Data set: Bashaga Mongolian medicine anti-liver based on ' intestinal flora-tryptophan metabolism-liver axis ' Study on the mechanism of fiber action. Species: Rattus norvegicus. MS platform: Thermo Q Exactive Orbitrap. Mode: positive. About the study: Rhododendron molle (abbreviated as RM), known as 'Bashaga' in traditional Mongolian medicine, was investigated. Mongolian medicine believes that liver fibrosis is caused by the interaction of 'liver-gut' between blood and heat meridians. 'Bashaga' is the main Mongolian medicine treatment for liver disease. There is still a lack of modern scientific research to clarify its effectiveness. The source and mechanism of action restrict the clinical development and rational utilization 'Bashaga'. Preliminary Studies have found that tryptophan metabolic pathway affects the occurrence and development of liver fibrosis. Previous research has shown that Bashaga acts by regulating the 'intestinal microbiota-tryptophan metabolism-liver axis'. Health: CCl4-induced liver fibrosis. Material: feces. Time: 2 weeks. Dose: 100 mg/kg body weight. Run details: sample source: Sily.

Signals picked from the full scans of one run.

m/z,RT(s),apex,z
625.4792,755,9.7e5,-
383.3670,755,5.3e5,-
620.5239,755,4.3e5,1
827.5902,755,3.8e5,-
856.6101,755,3.6e5,-
855.3701,755,3.4e5,-
142.9912,755,3.4e5,-
603.4972,755,3.3e5,-
813.0780,755,2.6e5,-
336.3255,755,2.6e5,-
444.3083,755,2.4e5,-
870.1314,755,1.9e5,-
589.4270,755,1.8e5,-
639.5382,755,1.7e5,-
360.3257,757,1.5e6,-
645.4111,757,1.2e6,1
605.4213,757,6.0e5,1
811.8382,757,4.0e5,-
441.3727,757,2.9e5,-
640.4562,757,2.6e5,-
528.3176,757,1.7e5,-
425.3046,759,6.0e5,-
603.3652,759,3.1e5,-
447.2862,761,9.8e5,1
343.2217,761,6.1e5,-
481.3646,761,5.9e5,-
132.0352,761,5.5e5,-
515.8638,761,3.0e5,-
589.4819,761,2.9e5,-
517.3707,761,2.7e5,-
465.1645,761,2.5e5,-
781.5263,761,2.4e5,-
341.2661,761,2.2e5,-
595.4897,761,2.1e5,-
181.9493,761,1.8e5,-
628.1942,763,1.1e6,-
630.1926,763,4.1e5,-
371.1007,763,3.5e5,-
578.8794,766,4.7e5,-
434.2148,766,2.1e5,-
397.3464,768,4.4e5,-
958.6642,770,2.9e5,-
425.3389,772,1.1e6,-
